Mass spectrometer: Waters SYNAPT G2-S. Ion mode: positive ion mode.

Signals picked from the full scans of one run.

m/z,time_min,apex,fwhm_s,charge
768.119,2.81,1.9e2,4,-
219.058,2.81,1.4e2,3,-
122.059,2.81,1.0e2,1,-
301.071,2.82,1.3e2,2,-
132.102,2.82,1.2e2,2,-
159.059,2.83,1.3e2,4,-
157.974,2.84,1.2e2,3,-
769.120,2.84,1.0e2,3,-
172.943,2.84,2.5e2,2,-
281.099,2.84,1.4e2,1,-
187.143,2.84,1.1e2,4,-
89.071,2.84,1.0e2,3,-
240.987,2.85,2.5e2,2,-
159.000,2.85,1.4e2,3,-
137.066,2.85,7.8e1,1,-
158.012,2.85,1.5e2,4,-
142.035,2.85,1.3e2,4,-
508.003,2.86,1.6e2,3,-
99.979,2.86,1.6e2,1,-
338.965,2.86,1.2e2,2,-
384.562,2.86,2.1e2,2,-
197.128,2.87,2.2e2,1,-
180.978,2.87,1.1e2,2,-
177.126,2.87,1.1e2,3,-
170.096,2.87,8.6e1,2,-
159.059,2.87,7.8e1,3,-
101.008,2.88,1.9e2,2,-
381.081,2.88,1.2e2,2,-
139.050,2.88,1.2e2,1,-
156.980,2.88,5.9e1,2,-
140.002,2.89,2.9e2,1,-
129.103,2.89,1.7e2,1,-
121.028,2.89,1.0e2,2,-
172.943,2.89,1.7e2,2,-
341.092,2.89,8.8e1,2,-
128.953,2.90,2.0e2,5,-
157.042,2.90,1.9e2,3,-
122.060,2.90,1.2e2,4,-
210.111,2.90,1.3e2,3,-
99.980,2.91,1.9e2,3,-
219.056,2.91,1.9e2,3,-
132.100,2.91,7.6e1,2,-
768.116,2.91,1.5e2,2,-
84.995,2.92,1.4e2,5,-
384.565,2.92,1.1e2,2,-
403.066,2.92,6.3e1,3,-
170.128,2.92,1.9e2,5,-
182.189,2.92,1.6e2,2,-
281.101,2.92,1.1e2,4,-
125.026,2.94,1.8e2,2,-
198.977,2.94,1.6e2,5,-
126.021,2.94,1.6e2,5,-
195.120,2.94,1.0e2,4,-
136.061,2.98,3.1e2,6,-
381.081,2.98,2.2e2,5,-
136.931,2.98,2.1e2,2,-
157.042,2.98,1.9e2,10,-
149.023,2.99,3.1e2,3,-
175.053,2.99,2.9e2,1,-
122.060,2.99,1.4e2,2,-
360.104,2.99,1.9e2,2,-
182.188,2.99,1.0e2,3,-
163.038,2.99,1.0e2,4,-
130.933,3.00,1.0e2,7,-
99.979,3.02,1.7e2,4,-
385.061,3.04,8.5e1,3,-
199.179,3.04,8.4e1,4,-
171.149,3.05,2.5e2,2,-
768.118,3.05,1.8e2,4,-
136.929,3.05,1.3e2,2,-
143.019,3.05,1.2e2,5,-
159.057,3.05,1.2e2,5,-
152.057,3.05,7.4e1,2,-
262.980,3.05,6.8e1,2,-
150.111,3.06,2.2e2,2,-
102.969,3.06,1.6e2,4,-
240.988,3.06,2.8e2,2,-
136.932,3.06,1.7e2,1,-
428.027,3.07,3.1e2,2,-
195.122,3.07,6.5e1,2,-
83.999,3.08,1.5e2,4,-
262.128,3.08,1.2e2,2,-
293.104,3.08,6.8e1,4,-
403.536,3.09,1.6e2,2,-
360.104,3.09,1.2e2,2,-
171.148,3.09,2.5e2,3,-
301.070,3.09,6.2e1,1,-
170.095,3.09,2.4e2,1,-
132.102,3.09,1.4e2,1,-
428.031,3.10,3.4e2,1,-
172.942,3.10,1.9e2,8,-
142.034,3.10,1.6e2,4,-
219.055,3.10,1.2e2,5,-
122.059,3.10,7.5e1,1,-
101.008,3.11,2.1e2,2,-
125.025,3.11,2.0e2,4,-
139.051,3.11,1.4e2,3,-
397.039,3.11,6.1e1,1,-
104.992,3.11,1.5e2,2,-
263.123,3.11,1.2e2,3,-
102.969,3.11,1.6e2,3,-
182.189,3.11,7.9e1,3,-
183.112,3.12,3.7e2,2,-
199.179,3.12,1.3e2,6,-
262.979,3.12,7.6e1,1,-
381.077,3.13,1.6e2,2,-
161.095,3.13,1.3e2,4,-
136.061,3.14,3.7e2,6,-
128.953,3.14,2.9e2,3,-
170.096,3.14,2.8e2,4,-
126.022,3.14,2.6e2,7,-
262.132,3.14,2.0e2,3,-
140.093,3.14,5.8e1,4,-
143.018,3.15,1.4e2,4,-
197.127,3.15,1.8e2,4,-
419.030,3.15,1.2e2,9,-
198.976,3.16,1.8e2,4,-
156.964,3.16,9.3e1,3,-
136.931,3.18,1.9e2,5,-
403.056,3.19,1.1e2,2,-
381.083,3.20,3.8e2,3,-
122.060,3.20,1.4e2,3,-
142.036,3.20,1.1e2,3,-
403.065,3.20,5.9e1,3,-
111.092,3.20,2.9e2,10,-
262.128,3.20,2.4e2,2,-
136.063,3.20,1.6e2,2,-
397.048,3.21,2.5e2,2,-
338.965,3.21,1.1e2,4,-
187.126,3.21,8.4e1,1,-
125.027,3.21,1.8e2,2,-
361.098,3.21,7.5e1,7,-
104.992,3.21,6.0e1,3,-
171.147,3.22,1.4e2,1,-
179.107,3.22,7.3e1,1,-
170.128,3.22,1.8e2,1,-
768.112,3.22,1.8e2,3,-
135.043,3.22,9.7e1,4,-
360.104,3.22,2.8e2,3,-
137.066,3.22,1.4e2,3,-
155.155,3.23,1.0e2,3,-
171.151,3.24,1.5e2,2,-
128.953,3.24,1.5e2,5,-
132.101,3.24,1.5e2,2,-
428.029,3.25,3.3e2,1,-
154.934,3.25,9.1e1,2,-
280.099,3.25,3.1e2,2,-
197.127,3.25,1.8e2,5,-
183.111,3.26,3.7e2,1,-
150.113,3.26,3.0e2,3,-
198.975,3.26,1.4e2,3,-
157.042,3.27,2.1e2,4,-
136.931,3.28,2.0e2,4,-
158.011,3.28,1.6e2,3,-
171.149,3.29,3.1e2,1,-
429.040,3.29,1.2e2,2,-
219.054,3.29,1.1e2,3,-
172.941,3.31,1.7e2,4,-
122.060,3.31,9.2e1,2,-
172.944,3.32,2.0e2,3,-
112.923,3.32,1.1e2,3,-
125.025,3.33,2.6e2,7,-
163.038,3.33,1.3e2,3,-
384.563,3.33,2.1e2,2,-
233.073,3.33,8.3e1,2,-
241.990,3.33,1.3e2,3,-
214.951,3.34,2.7e2,8,-
128.953,3.34,2.2e2,3,-
219.057,3.35,1.1e2,1,-
281.098,3.36,1.9e2,5,-
195.121,3.36,1.1e2,5,-
139.050,3.36,1.3e2,4,-
133.064,3.36,8.7e1,7,-
116.986,3.40,1.4e2,6,-
197.131,3.40,1.4e2,5,-
768.118,3.40,1.4e2,7,-
429.036,3.40,9.5e1,4,-
164.128,3.40,5.8e1,5,-
122.060,3.41,1.7e2,1,-
172.944,3.42,2.4e2,5,-
126.022,3.42,2.0e2,4,-
154.933,3.42,6.3e1,1,-
136.933,3.42,1.8e2,1,-
170.130,3.42,1.5e2,3,-
508.002,3.43,1.0e2,2,-
142.035,3.43,2.5e2,1,-
143.018,3.43,9.5e1,3,-
161.096,3.44,1.9e2,3,-
210.112,3.44,1.0e2,2,-
261.124,3.44,9.0e1,4,-
136.061,3.45,3.6e2,2,-
150.112,3.45,2.4e2,2,-
240.989,3.45,2.3e2,2,-
262.978,3.45,1.4e2,2,-
130.932,3.45,1.1e2,2,-
170.098,3.46,6.0e1,4,-
159.059,3.47,1.0e2,4,-
128.953,3.47,2.9e2,2,-
214.951,3.47,3.1e2,5,-
199.179,3.47,9.6e1,4,-
126.077,3.47,8.3e1,3,-
261.130,3.47,6.8e1,2,-
102.968,3.48,1.4e2,9,-
111.091,3.48,2.5e2,2,-
428.030,3.48,3.1e2,3,-
149.024,3.48,2.3e2,5,-
170.127,3.48,2.0e2,2,-
507.998,3.48,1.4e2,3,-
136.931,3.49,2.8e2,2,-
157.972,3.49,6.1e1,2,-
219.056,3.50,1.3e2,2,-
132.101,3.51,2.4e2,2,-
159.116,3.51,8.7e1,3,-
242.984,3.52,7.5e1,5,-
301.072,3.52,9.0e1,5,-
125.025,3.52,2.5e2,5,-
198.976,3.52,9.9e1,2,-
161.097,3.53,1.7e2,3,-
508.008,3.53,1.1e2,3,-
182.191,3.53,1.0e2,3,-
177.126,3.54,1.6e2,3,-
111.091,3.54,2.6e2,2,-
197.127,3.54,1.6e2,5,-
150.112,3.56,3.3e2,1,-
83.999,3.56,1.5e2,1,-
179.106,3.56,1.4e2,4,-
281.094,3.56,9.9e1,6,-
384.563,3.56,3.0e2,5,-
101.008,3.56,1.5e2,5,-
219.054,3.56,9.0e1,8,-
158.998,3.57,1.2e2,5,-
241.989,3.61,1.6e2,3,-
158.013,3.61,2.3e2,5,-
214.953,3.62,2.9e2,4,-
143.020,3.62,1.2e2,4,-
199.179,3.62,1.1e2,6,-
338.966,3.62,1.1e2,3,-
156.966,3.62,4.7e1,1,-
171.148,3.62,3.6e2,1,-
183.112,3.62,3.4e2,2,-
99.979,3.62,1.8e2,13,-
150.111,3.63,3.5e2,3,-
194.925,3.63,8.2e1,4,-
126.021,3.63,2.3e2,1,-
170.096,3.63,1.9e2,2,-
260.956,3.63,1.4e2,3,-
172.942,3.65,2.0e2,7,-
104.992,3.65,1.3e2,2,-
261.124,3.67,1.7e2,6,-
143.018,3.67,8.4e1,7,-
157.042,3.67,2.2e2,4,-
159.059,3.67,1.3e2,4,-
84.995,3.67,9.4e1,4,-
182.188,3.67,6.9e1,3,-
240.985,3.67,3.3e2,8,-
103.006,3.67,6.8e1,4,-
163.039,3.68,1.4e2,1,-
177.127,3.69,1.3e2,8,-
170.923,3.69,9.9e1,3,-
359.103,3.69,7.7e1,3,-
403.541,3.70,1.5e2,5,-
102.969,3.70,1.8e2,5,-
413.264,3.70,1.5e2,7,-
142.036,3.70,1.2e2,8,-
187.143,3.71,8.6e1,3,-
507.998,3.72,8.1e1,2,-
171.148,3.73,2.0e2,7,-
101.008,3.73,1.9e2,6,-
384.566,3.73,1.8e2,5,-
257.969,3.73,6.9e1,7,-
136.931,3.75,2.0e2,5,-
132.103,3.75,2.0e2,2,-
429.037,3.75,8.7e1,5,-
219.060,3.75,8.1e1,3,-
212.935,3.75,7.1e1,3,-
187.126,3.77,1.4e2,4,-
172.942,3.77,2.6e2,7,-
102.969,3.81,1.3e2,3,-
130.934,3.82,1.2e2,4,-
128.952,3.83,1.6e2,4,-
768.104,3.83,1.3e2,3,-
158.012,3.83,1.2e2,6,-
159.059,3.83,1.1e2,8,-
301.072,3.83,6.8e1,3,-
403.532,3.84,1.7e2,7,-
122.061,3.84,1.2e2,4,-
182.187,3.84,1.6e2,1,-
429.035,3.84,1.4e2,1,-
187.143,3.84,9.9e1,6,-
126.022,3.84,2.4e2,1,-
149.024,3.84,2.4e2,7,-
170.128,3.84,2.0e2,8,-
154.932,3.84,1.4e2,3,-
143.018,3.84,1.1e2,4,-
84.995,3.85,1.9e2,3,-
142.033,3.85,1.5e2,4,-
413.264,3.85,7.1e1,3,-
83.998,3.86,1.1e2,4,-
199.179,3.88,1.6e2,8,-
240.986,3.89,2.2e2,2,-
338.965,3.89,1.7e2,3,-
214.952,3.90,2.5e2,5,-
187.126,3.90,1.1e2,3,-
220.108,3.90,8.0e1,4,-
214.956,3.91,2.2e2,4,-
210.111,3.91,1.2e2,4,-
135.043,3.92,7.8e1,2,-
143.019,3.93,9.7e1,2,-
157.043,3.93,1.9e2,7,-
198.976,3.93,1.3e2,4,-
105.034,3.93,5.7e1,6,-
177.127,3.94,2.0e2,1,-
171.150,3.94,2.1e2,6,-
768.128,3.94,1.9e2,5,-
241.987,3.94,8.2e1,5,-
171.148,3.95,1.5e2,3,-
301.074,3.95,1.5e2,6,-
130.933,3.95,1.2e2,4,-
170.095,3.95,1.0e2,3,-
116.986,3.96,9.8e1,5,-
159.058,3.96,2.3e2,10,-
99.978,3.99,1.5e2,5,-
219.055,3.99,8.9e1,6,-
126.023,4.02,1.9e2,5,-
102.968,4.03,1.8e2,20,-
170.128,4.03,3.7e2,6,-
384.558,4.03,2.9e2,4,-
110.071,4.03,8.9e1,3,-
261.127,4.04,1.8e2,9,-
177.126,4.04,1.7e2,8,-
99.978,4.04,1.7e2,19,-
150.113,4.05,2.5e2,6,-
84.995,4.05,2.5e2,4,-
296.189,4.05,1.7e2,2,-
338.968,4.05,1.4e2,3,-
136.931,4.06,2.2e2,2,-
182.189,4.06,2.1e2,2,-
154.934,4.07,1.2e2,3,-
403.537,4.07,2.2e2,12,-
158.012,4.07,1.6e2,6,-
170.094,4.07,1.3e2,3,-
84.000,4.07,1.1e2,6,-
384.563,4.08,3.4e2,2,-
101.008,4.09,1.2e2,4,-
220.113,4.09,7.3e1,5,-
450.015,4.09,7.0e1,2,-
161.095,4.10,1.5e2,2,-
100.972,4.11,1.1e2,5,-
281.099,4.11,1.0e2,4,-
183.111,4.13,3.6e2,2,-
129.102,4.13,1.3e2,5,-
104.992,4.13,8.9e1,5,-
507.997,4.13,2.3e2,4,-
101.008,4.14,1.7e2,15,-
789.083,4.14,1.3e2,4,-
157.042,4.16,3.3e2,4,-
789.096,4.16,1.2e2,5,-
778.093,4.17,3.2e2,6,-
261.124,4.17,1.0e2,6,-
122.059,4.17,9.3e1,5,-
786.586,4.18,2.1e2,6,-
187.143,4.18,1.9e2,8,-
159.057,4.18,1.5e2,7,-
511.743,4.19,1.9e2,9,3
508.002,4.20,2.7e2,3,-
128.954,4.24,2.2e2,4,-
778.599,4.24,1.7e2,9,2
139.050,4.24,1.2e2,7,-
111.091,4.24,3.8e2,5,-
199.180,4.24,1.3e2,8,-
384.566,4.25,3.6e2,2,2
170.097,4.25,1.1e2,6,-
797.074,4.26,1.7e2,5,2
198.976,4.26,9.4e1,6,-
158.013,4.26,8.7e1,10,-
384.561,4.27,2.2e2,4,-
197.128,4.27,2.1e2,6,-
139.999,4.29,1.5e2,3,-
403.537,4.29,1.0e2,3,-
214.953,4.31,3.5e2,9,-
83.999,4.31,1.5e2,10,-
262.978,4.31,1.3e2,4,-
158.994,4.31,6.1e1,4,-
170.129,4.31,2.1e2,7,-
172.942,4.32,2.2e2,3,-
126.022,4.32,1.8e2,4,-
181.108,4.32,1.2e2,5,-
84.995,4.32,1.1e2,11,-
177.128,4.33,1.7e2,5,-
426.572,4.34,2.5e2,4,-
102.968,4.34,2.1e2,4,-
136.931,4.34,1.9e2,13,-
338.967,4.34,1.2e2,3,-
767.619,4.35,3.1e2,7,-
789.087,4.35,1.4e2,3,-
132.102,4.37,1.3e2,9,-
197.128,4.37,1.3e2,3,-
170.095,4.37,1.5e2,3,-
180.979,4.39,8.2e1,6,-
149.022,4.40,2.4e2,9,-
